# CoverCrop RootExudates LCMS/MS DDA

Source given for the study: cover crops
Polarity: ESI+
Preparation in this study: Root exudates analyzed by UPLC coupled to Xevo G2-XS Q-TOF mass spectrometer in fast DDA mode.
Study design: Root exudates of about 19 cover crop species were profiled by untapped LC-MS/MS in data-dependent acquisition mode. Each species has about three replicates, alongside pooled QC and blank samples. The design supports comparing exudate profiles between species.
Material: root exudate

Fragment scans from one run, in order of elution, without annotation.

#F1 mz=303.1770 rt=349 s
121.0394	98
139.0504	229
221.1288	999
222.1317	94

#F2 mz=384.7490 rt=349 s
100.1067	75
100.1124	106
107.0874	77
114.0917	999
148.1282	71
155.1380	86
183.1588	80
209.1697	180
210.1493	148
210.1617	171
221.0896	72
227.1781	75
231.1760	78
239.7248	89
266.2157	180
286.1434	75
294.2015	126
316.1087	93
323.2278	111
342.2544	83
344.2786	107
349.2586	85

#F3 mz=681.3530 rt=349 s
132.1064	851
150.0320	573
184.0747	629
341.1447	592
352.2203	555
379.2023	999
390.0810	684
450.2729	611
503.8253	647
515.7448	647
529.3003	962
563.5942	703
578.6931	611
591.3177	740
605.7225	703
623.9500	647
624.8912	980
624.9711	851
627.2944	573
664.4080	629
664.5309	980
671.3853	684

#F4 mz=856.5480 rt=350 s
89.0602	43
131.0673	44
133.0884	374
177.1088	90
231.1579	123
275.1869	46
319.2095	60
363.2355	50
407.2703	51
451.2919	40
513.3364	58
557.3546	52
601.3862	39
690.4400	48
775.3934	39
810.0753	49
838.6653	39
839.5235	999
840.5252	351
840.5560	138
853.1038	111
856.5488	400

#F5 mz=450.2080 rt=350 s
109.1086	558
114.0927	999
121.0129	389
149.0267	428
153.0614	791
155.1114	636
185.0898	428
186.1462	739
190.1696	856
191.1823	402
210.1559	597
220.1887	661
278.9217	428
289.1405	519
313.2316	545
358.2182	493
368.2125	532
370.3252	752
392.2344	415
405.1925	597
432.2276	480
433.2489	493

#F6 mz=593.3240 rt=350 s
133.0853	999
134.0812	302
144.0774	568
149.0402	288
166.1034	331
177.1081	302
184.0782	604
227.1641	546
242.2256	288
298.2176	453
383.1694	288
406.2109	446
421.2235	302
432.2157	367
504.7353	704
506.0905	295
516.8795	280
534.2599	302
551.2631	403
561.5357	295
582.3454	510
585.7748	302

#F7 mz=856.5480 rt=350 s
89.0583	74
113.0981	52
133.0864	380
177.1136	160
178.1167	49
219.1274	74
221.1382	107
265.1646	43
319.2137	145
363.2362	111
368.2344	45
407.2704	107
451.2982	70
513.3272	83
514.7386	48
689.4363	49
742.4265	52
839.5182	999
840.5169	106
840.5401	213
854.1598	49
856.5576	195

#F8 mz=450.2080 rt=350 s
112.0348	471
114.0922	799
143.1081	500
149.0589	542
169.1050	814
172.0845	471
177.1509	585
180.0590	642
185.0899	671
211.1478	785
237.1183	500
257.0970	856
275.1366	656
277.0811	742
293.2389	485
299.1147	542
307.1460	585
369.2822	485
392.1295	471
416.8478	999
433.2299	728
433.2595	542

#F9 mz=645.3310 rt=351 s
351.7366	340
377.2068	340
388.0817	619
404.7097	340
428.8016	330
436.7092	360
449.1345	699
462.0468	400
484.0985	471
484.1111	920
497.3638	509
511.3489	350
517.3864	749
526.1187	999
580.4670	360
586.3427	330
587.7050	589
591.2717	370
609.7490	350
611.3855	419
627.8239	380
628.1421	389

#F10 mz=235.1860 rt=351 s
71.0620	115
91.0526	41
95.0546	62
106.9630	42
109.1072	49
119.0861	46
120.0914	32
120.9518	54
136.1141	999
136.9548	44
137.1194	144
148.1206	35
153.1395	722
154.1508	62
156.0710	104
156.0980	46
202.0784	41
208.1117	71
209.0703	45
218.1209	35
220.1109	181
221.1221	163

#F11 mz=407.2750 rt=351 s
83.0868	113
96.0855	94
100.1146	169
114.0921	999
155.1339	85
184.1318	92
196.1744	327
210.1517	137
213.1737	130
213.2058	304
220.1840	183
221.1965	115
228.1619	146
230.1273	111
239.1774	97
276.7188	169
324.7629	85
327.1716	85
331.1674	84
367.1053	85
389.2327	151
390.2769	89

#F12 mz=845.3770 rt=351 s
104.1141	7
247.1611	7
333.0036	10
350.0981	6
431.0434	10
544.2501	9
643.6780	5
671.9312	9
681.3594	5
685.0328	9
702.3239	8
712.5948	7
774.2609	8
803.0408	9
827.4310	6
827.4607	9
830.9883	5
845.3781	999

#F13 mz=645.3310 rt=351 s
170.1253	29
184.0849	31
208.1280	47
229.1708	37
250.1613	44
279.1573	31
339.1621	35
374.1493	39
393.2857	43
401.8436	34
419.0727	32
464.3596	34
484.1017	52
490.2421	35
526.1041	52
544.7990	38
554.8865	44
597.7250	67
604.4517	34
627.3716	35
638.4166	40
645.3359	999

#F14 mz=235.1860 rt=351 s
71.0608	109
79.0582	43
81.0698	47
83.0648	35
91.0590	31
93.0671	30
109.1005	33
110.0907	66
118.0756	30
126.1286	34
136.1116	828
137.1137	43
148.0840	54
149.1010	35
153.1405	999
154.1454	83
220.1049	86
220.1157	100
221.1141	68
221.1311	176
232.1124	52
233.1158	54

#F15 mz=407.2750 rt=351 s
72.0830	88
79.0591	125
100.1133	145
114.0915	999
115.1006	150
148.1315	106
196.1673	158
196.1770	291
213.1995	90
220.1032	107
233.1149	121
250.1966	92
267.2125	98
323.2419	123
324.7765	121
331.1526	96
339.2852	106
349.2007	123
367.2054	96
378.3028	88
389.2386	90
390.2345	88

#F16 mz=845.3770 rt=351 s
190.0975	12
265.1842	13
460.0570	8
506.0285	8
527.8239	8
534.7579	12
559.9774	11
570.2839	9
609.2133	13
631.2442	34
634.6442	32
651.1364	14
679.3858	7
725.2213	11
741.5242	9
747.3077	8
756.4420	12
765.2752	11
791.3842	12
817.5670	21
836.6306	12
845.3804	999

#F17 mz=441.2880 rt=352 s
86.1015	89
100.1124	96
114.0913	999
115.0975	91
132.1070	111
133.0848	95
158.9205	82
166.1253	154
190.0636	113
194.1157	85
196.1692	180
197.1695	87
208.0680	104
210.1452	122
211.1552	94
227.1727	94
228.1596	229
271.0663	86
309.2582	104
322.2537	97
324.2420	118
343.0843	333

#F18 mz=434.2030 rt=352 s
114.0898	999
129.0697	317
149.0306	431
151.0499	668
189.0491	431
209.1185	334
210.1470	378
213.1173	563
213.1946	800
214.1503	317
229.0518	369
237.1095	317
265.1101	941
266.2152	352
266.2272	651
271.2206	396
283.2475	369
304.0480	352
322.2535	343
346.2224	431
376.1357	580
417.2093	756

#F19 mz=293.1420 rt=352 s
105.0655	92
105.0712	79
106.0694	147
106.0834	111
133.1078	86
135.9963	77
145.1049	89
149.1403	114
155.0681	89
165.1128	142
169.1039	77
176.1505	80
182.0692	185
228.0821	182
234.1307	157
235.1033	173
235.1301	999
236.1349	145
249.1546	102
252.1376	86
275.1154	83
288.9413	133

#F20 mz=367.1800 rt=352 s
100.1094	459
114.0929	617
117.0782	643
135.0404	505
161.0979	459
203.0870	930
209.1494	560
210.1533	850
211.1776	528
223.1361	614
226.2013	482
236.1070	586
249.1526	643
255.1501	722
263.1279	459
267.1265	506
285.1718	752
309.1654	999
310.1813	908
321.1630	759
337.2006	563
349.1985	517

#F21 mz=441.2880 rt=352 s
89.0593	132
93.0696	68
99.0457	68
114.0910	999
115.0803	87
138.1000	131
149.0253	90
196.1698	81
200.1233	99
209.1695	146
210.1575	95
228.1513	66
296.2509	132
296.7479	128
305.7659	90
309.7450	69
322.2559	78
323.2270	79
342.2528	99
368.2412	83
378.3259	99
423.2438	91

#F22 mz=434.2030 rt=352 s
99.0469	474
114.0913	510
114.0983	393
148.1188	999
149.0222	376
151.0417	533
153.1331	523
185.1212	588
185.1320	386
188.0451	468
192.1145	551
213.1603	694
233.1856	376
256.1093	413
275.0014	367
286.1441	753
303.2291	478
331.7503	615
335.7536	367
389.2280	441
416.2185	431
418.2885	716

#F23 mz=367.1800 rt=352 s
83.0924	318
93.0745	513
107.0925	234
109.0265	234
114.0974	298
157.1024	383
193.1262	266
196.0451	286
199.0598	253
225.1249	422
227.1059	247
240.0909	247
244.8504	286
249.1494	844
250.1454	279
276.1756	253
279.1686	283
307.1526	273
308.1660	383
309.1702	999
349.1978	383
351.3111	247

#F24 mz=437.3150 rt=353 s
105.0701	261
109.1028	478
119.0854	380
131.0898	328
133.1072	356
145.1025	626
149.0958	270
159.1167	460
163.1531	411
175.1470	514
189.0571	384
199.1553	449
203.1734	267
207.0626	293
213.1667	282
214.1775	337
215.1823	409
229.1730	286
277.0758	343
351.0229	472
419.3317	999
420.3458	322

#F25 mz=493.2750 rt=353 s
100.1113	52
114.0926	54
128.0780	44
148.1242	46
168.0750	44
197.0655	53
213.9834	47
220.9133	44
227.1353	46
251.1900	43
267.1277	110
267.1399	66
334.2032	44
347.2506	177
380.2178	999
381.2245	233
390.2038	43
435.8363	56
452.2340	49
464.2549	87
472.2471	57
477.1439	62

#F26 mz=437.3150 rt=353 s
95.0870	432
117.0711	382
147.1173	752
149.0266	808
151.0353	432
159.1195	884
187.1451	999
199.1457	426
199.1685	572
207.0636	595
213.1676	785
226.1022	387
231.1810	471
237.1034	438
239.1403	623
239.1852	600
241.2108	398
245.1930	511
351.0264	965
365.2815	943
419.3222	854
419.3434	905

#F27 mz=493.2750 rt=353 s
114.0870	88
114.0956	87
202.1585	101
221.1319	78
277.2357	86
277.9003	160
279.0657	110
318.1093	121
332.2665	75
334.2202	97
378.7645	104
380.2140	467
380.2311	93
381.2135	123
449.2458	80
450.2360	91
457.8364	88
464.7415	95
466.6562	134
472.2393	95
475.2272	76
493.2813	999

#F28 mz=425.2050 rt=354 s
81.0739	431
114.0920	694
114.1008	704
184.1652	999
205.9843	694
208.1400	515
222.0876	726
249.1819	494
265.0809	578
266.1600	715
267.0565	442
298.2526	400
299.1432	620
312.1942	410
343.1676	526
343.2097	484
353.3037	526
379.2520	852
382.0248	589
407.2242	484
407.3513	526
408.3187	421

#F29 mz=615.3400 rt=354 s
89.0645	248
122.0673	415
133.0828	429
133.0903	519
144.0775	907
151.0391	610
155.0878	318
159.1194	425
166.0933	999
166.1019	307
187.0313	246
188.0976	241
265.1587	231
268.2144	215
337.0742	246
360.2146	220
421.3495	451
440.2105	405
517.7409	241
598.3821	323
607.4473	213
615.3405	954

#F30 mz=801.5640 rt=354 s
183.1105	8
247.1266	19
303.1045	8
318.1612	12
442.9792	8
458.9362	27
549.2003	8
550.6335	9
566.9223	10
586.6791	8
597.2861	23
624.3736	14
626.8527	9
633.4205	13
685.3602	12
742.2137	14
753.8750	8
756.8144	8
767.5080	52
792.3292	8
794.3698	12
801.5674	999

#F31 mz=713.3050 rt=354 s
197.0621	19
201.0850	14
202.1021	12
282.1288	17
294.1733	17
357.2752	12
358.1540	14
367.1196	13
373.1051	23
479.8911	13
514.6857	18
540.3735	22
546.2682	19
557.2355	14
619.4141	29
666.7966	17
684.6335	29
690.4699	14
692.8444	29
703.9952	16
707.7914	16
713.3140	999

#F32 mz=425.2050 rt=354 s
114.0894	473
140.0777	451
145.1015	285
149.1001	565
151.0462	406
184.1709	421
199.1575	300
200.1687	338
204.9855	406
212.1539	361
215.1958	346
220.1909	699
240.2013	571
303.1341	300
309.2527	300
341.1219	293
350.2446	555
361.7599	503
375.1044	368
407.2043	323
407.2390	308
425.2026	999

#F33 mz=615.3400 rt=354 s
89.0631	554
133.0858	810
144.0791	999
151.0383	859
151.0443	848
165.1300	494
166.0907	455
177.1139	524
333.7792	593
337.0670	808
341.2534	425
387.2143	652
394.2959	484
430.8202	544
450.1423	494
491.1873	643
493.1151	564
516.0554	574
538.4069	455
551.4361	564
598.2698	455
598.3405	608

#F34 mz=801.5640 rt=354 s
231.0956	8
241.1261	21
281.1252	7
334.7780	24
472.1282	7
489.3159	7
550.0633	9
567.3566	9
579.0704	10
585.2903	7
627.2215	9
631.3893	8
635.8685	7
647.3862	27
720.1525	13
758.0326	10
761.1552	7
768.4727	9
784.3680	8
785.3157	7
793.6337	8
801.5707	999

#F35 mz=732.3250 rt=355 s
203.0817	81
221.0954	33
253.1293	32
253.1394	27
281.1281	999
281.1483	44
282.1300	88
433.1462	51
449.2257	110
467.2244	122
467.2427	82
468.2373	46
484.2598	107
512.2496	179
518.2441	26
528.2307	37
546.2357	29
615.2661	38
671.3397	24
714.3232	73
715.3316	32
732.3351	92

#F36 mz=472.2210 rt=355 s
87.0493	202
101.0598	413
109.1082	148
114.0861	189
196.1734	135
199.1337	148
210.1400	171
233.1589	180
248.1347	238
259.0297	193
278.0337	144
322.1245	184
337.1160	153
337.7071	175
343.3166	319
360.2223	162
361.2918	175
371.9525	454
379.6728	247
390.1353	999
442.7557	409
472.2208	755

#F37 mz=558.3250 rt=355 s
89.0626	45
114.0920	21
121.0782	28
133.0888	22
134.0888	22
171.1055	35
215.1275	999
216.1330	97
259.1520	116
303.1797	129
304.1812	38
347.2044	22
347.2131	48
391.2370	44
435.2620	32
494.3669	33
513.7658	21
523.3111	40
523.3351	43
540.3470	23

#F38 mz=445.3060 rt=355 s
100.1135	131
107.0862	131
114.0926	999
122.0606	99
155.1289	138
155.1365	309
166.1361	134
178.9394	99
192.1093	169
210.1463	118
211.1755	228
212.1737	165
228.9460	107
245.0178	103
266.2176	106
276.7220	101
312.2261	105
319.1140	127
322.2535	117
379.3233	163
400.2520	113
445.3068	189

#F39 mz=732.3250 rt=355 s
203.0816	95
203.0923	24
221.0938	45
253.1315	61
281.1296	999
282.1305	94
368.1674	23
371.1724	33
433.1495	46
433.1703	21
449.2204	133
450.2208	31
467.2161	37
467.2364	100
468.2342	35
484.2494	71
484.2662	65
512.2563	239
513.2589	63
528.2192	42
714.3062	20
714.3297	62

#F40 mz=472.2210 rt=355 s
101.0592	480
114.0921	380
133.0843	510
155.1058	999
256.0732	470
265.1411	580
268.2151	470
269.1455	330
279.1818	330
309.2540	330
312.0516	390
337.1011	370
339.1512	360
355.0685	470
362.2387	520
372.1006	350
381.2915	510
390.1201	400
390.1428	719
409.2625	520
428.2839	360
435.2733	480

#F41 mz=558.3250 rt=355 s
89.0645	94
95.0670	36
114.0910	31
133.0813	50
147.0838	35
171.1071	41
215.1273	999
216.1334	154
227.1214	48
229.0555	33
259.1422	31
259.1589	222
260.1555	40
303.1756	227
303.1907	73
320.7910	32
329.2012	32
347.2101	117
365.1175	33
389.1267	54
435.2579	31
523.3141	73

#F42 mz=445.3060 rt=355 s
77.0436	148
100.1122	150
114.0929	999
115.0983	199
128.0704	110
131.1223	160
132.1071	120
138.1292	115
148.1235	104
171.0716	112
210.1510	158
231.1639	102
266.1668	112
309.2560	211
323.2415	138
324.7588	112
326.2832	413
362.0615	110
363.1353	174
387.8075	110
389.8272	275
439.3708	286

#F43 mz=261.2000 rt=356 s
83.0922	73
95.0661	37
97.0760	999
98.0787	56
100.1074	29
107.0532	58
117.0756	33
120.0862	67
129.0723	63
146.1094	55
156.0906	36
163.0387	52
164.0624	85
174.1041	45
179.0877	52
179.1539	692
179.1694	145
192.1089	37
214.0882	33
243.0751	52
244.2070	43
247.1543	42

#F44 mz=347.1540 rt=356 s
100.1224	45
107.0702	49
114.0891	52
118.0637	44
165.1075	220
183.1124	187
191.1215	44
196.0908	173
212.1279	39
212.1439	79
218.1210	48
220.8846	50
222.1467	43
231.1315	160
247.1807	291
248.1847	62
264.1536	45
265.1946	999
266.1935	47
301.0135	39
306.0433	40
310.2189	39

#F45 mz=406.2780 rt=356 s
99.0494	421
100.1186	862
112.1052	389
114.0877	799
114.1004	632
189.0514	589
196.0382	484
210.1581	494
229.0162	421
241.2043	505
268.2205	452
306.0961	442
308.1235	557
325.2145	421
347.1887	431
347.2847	726
349.1994	431
352.2586	768
355.1559	799
365.1977	999
389.2140	515
389.2417	705

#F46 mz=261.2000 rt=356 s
91.0552	139
97.0764	999
107.0822	62
115.0520	110
118.0619	75
119.0817	50
128.0596	68
143.0631	60
145.1112	132
156.0951	147
163.0385	99
163.0484	54
179.1571	979
180.1561	225
185.0370	135
189.1107	137
192.0738	54
200.0201	66
214.2197	180
215.1086	54
216.0840	91
244.1445	52

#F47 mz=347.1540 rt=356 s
81.0424	44
97.0686	38
119.0888	52
123.1005	49
130.0677	31
145.0701	31
155.0024	36
161.0503	33
165.0957	79
165.1042	366
165.1116	141
166.1044	43
182.1001	35
183.1142	158
202.0537	42
247.1779	92
248.1855	44
249.1670	32
265.1936	999
266.1947	133
289.1246	66
289.1360	120

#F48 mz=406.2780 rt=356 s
100.1106	536
111.0437	172
114.0967	999
124.9999	172
136.8288	246
155.1315	147
181.1178	136
194.0931	136
196.1663	151
203.1720	136
210.1549	235
266.2141	176
271.1986	139
279.2097	158
296.1803	139
307.1082	147
321.1771	158
322.0953	165
370.2306	195
371.2207	139
389.2272	361
389.2707	202

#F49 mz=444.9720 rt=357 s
114.0927	999
128.1195	81
148.1313	98
155.1316	273
166.1211	124
167.1646	77
184.0824	203
196.1738	95
209.1623	120
210.1506	223
213.1933	79
220.1878	91
244.2083	105
284.2535	77
322.2552	83
324.7577	88
326.2734	98
326.2936	88
332.2756	95
345.1098	98
361.2971	90
424.3374	108

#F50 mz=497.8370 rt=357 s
114.0925	999
115.0944	131
155.1343	131
177.1139	99
196.1733	113
210.1497	368
213.2006	95
227.1862	87
228.1653	359
253.1482	87
268.2130	223
279.2044	92
284.2014	98
323.2290	96
326.2839	93
341.2548	105
352.7806	105
352.7928	264
359.7800	88
375.2846	101
378.3047	102
448.0737	96

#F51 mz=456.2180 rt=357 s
114.0975	994
123.0846	414
135.0971	452
149.0252	540
149.0304	999
240.1091	414
256.1998	653
293.7151	615
339.0892	804
339.9140	427
342.2086	577
352.7939	465
375.2122	728
375.2308	678
395.2470	829
397.1231	515
397.1418	427
399.3168	703
401.1978	715
439.2189	477
440.9072	439
442.8520	427

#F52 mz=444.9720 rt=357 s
100.0814	102
100.1113	96
101.1179	87
114.0920	999
140.0724	87
149.0246	95
196.1677	382
210.1464	83
212.1877	278
213.2006	143
227.1763	193
266.2155	128
268.2170	98
268.7200	78
277.1096	80
305.1621	80
310.9189	78
322.2477	113
363.0547	82
386.1671	91
428.2579	83
439.3617	122

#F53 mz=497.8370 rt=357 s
114.0898	999
195.1968	150
196.1655	436
196.1761	230
210.1471	193
211.1768	165
228.1616	328
253.1042	160
265.2289	167
266.2096	150
268.2179	613
268.7150	226
282.1534	167
285.2352	155
296.2482	157
341.2458	556
352.7848	329
352.8034	150
353.3083	157
389.2460	162
425.3199	179
435.3327	284

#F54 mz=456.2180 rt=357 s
117.0805	329
119.0933	361
135.0627	287
139.0954	319
145.1016	287
149.0312	999
208.0269	382
216.1578	372
223.1689	308
246.9995	351
259.0873	351
263.1239	319
272.1343	584
308.7354	478
324.7554	308
340.1911	319
374.1971	404
395.2424	478
416.2702	308
431.7745	319
439.2608	361
442.2796	329

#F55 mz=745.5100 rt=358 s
212.0693	5
340.2150	7
388.1151	6
410.1402	12
421.1388	5
444.8198	6
456.1895	14
493.2795	7
526.3553	6
564.1738	6
584.6576	8
594.8913	6
604.8154	7
644.6605	5
677.4462	17
697.4952	14
709.2936	7
727.2634	7
729.8250	6
737.2377	6
738.5873	27
745.5179	999

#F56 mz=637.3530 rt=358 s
89.0645	337
133.0822	148
133.0919	236
144.0743	323
177.1071	211
188.1041	334
211.1563	172
251.0895	428
295.1306	179
309.1916	128
424.9744	246
430.7816	168
506.0496	135
550.3284	239
579.8383	185
590.3157	135
597.2079	135
611.3363	212
619.2546	167
620.3494	172
629.3941	121
637.3464	999

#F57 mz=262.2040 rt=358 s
88.0718	145
88.0797	115
93.0711	111
97.0755	277
97.0851	292
105.0780	233
118.0322	65
118.0886	79
131.0006	122
132.0684	75
133.0990	80
135.0668	80
135.1221	98
145.1093	65
153.0375	93
159.0446	124
171.8940	65
179.1527	122
180.1561	119
214.2194	999
215.2257	109
221.0750	75

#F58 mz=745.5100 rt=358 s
196.1711	8
231.1729	7
318.1725	6
323.2411	6
529.0493	9
558.2747	12
599.6013	6
600.0860	13
630.1034	6
635.0727	7
645.2246	6
666.3590	10
670.7183	6
679.4218	6
687.7007	7
693.4035	7
695.9100	6
701.3214	8
713.2621	11
714.4670	6
728.1810	6
745.5175	999

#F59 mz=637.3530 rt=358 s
89.0609	203
89.0679	225
114.0977	300
131.0799	203
133.0871	555
144.0753	181
166.0874	211
189.1097	185
251.0930	172
299.1022	189
463.3707	278
467.0556	322
487.2593	216
495.9119	242
515.8226	260
521.3917	163
566.4116	397
579.3005	172
619.3800	185
620.2470	167
620.7505	339
637.3470	999

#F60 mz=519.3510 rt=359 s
114.0977	371
128.0690	204
149.0259	170
187.1513	197
261.1138	148
274.0489	151
326.1359	159
327.1784	182
388.1870	174
411.7107	178
418.9919	159
428.2083	163
463.2730	261
475.2542	325
480.2415	170
486.2715	999
486.7762	371
497.7531	159
501.2109	325
502.2431	658
502.3568	212
519.3497	172

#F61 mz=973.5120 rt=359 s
339.1063	111
425.3430	108
435.3364	210
437.3751	205
441.3417	246
453.3218	224
453.3411	999
454.3347	121
454.3496	254
471.3514	619
472.3597	110
491.3978	104
557.2610	183
629.3507	95
629.3804	131
648.4080	124
664.8453	108
828.4460	160
931.4723	129
955.5124	92
967.8480	90
973.5047	435

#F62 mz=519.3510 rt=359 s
89.0617	196
138.0176	162
210.1477	179
211.0684	196
233.1707	183
320.1890	170
342.1324	200
398.1328	166
401.2121	170
412.1974	204
434.2881	157
439.1777	153
461.2592	153
473.3571	145
476.0827	157
486.2706	999
486.7829	589
490.1158	170
500.2097	149
502.2523	219
502.3539	208
511.3527	153

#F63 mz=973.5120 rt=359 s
131.0871	244
177.1771	399
305.0900	380
309.1133	219
419.3456	197
425.3347	244
453.3292	510
453.3527	527
454.3524	267
471.3447	999
621.7003	266
629.3763	189
648.3787	171
652.3475	189
659.1508	210
665.3797	176
757.5118	382
827.4578	291
829.4647	270
829.4969	201
945.7053	240
956.3118	219
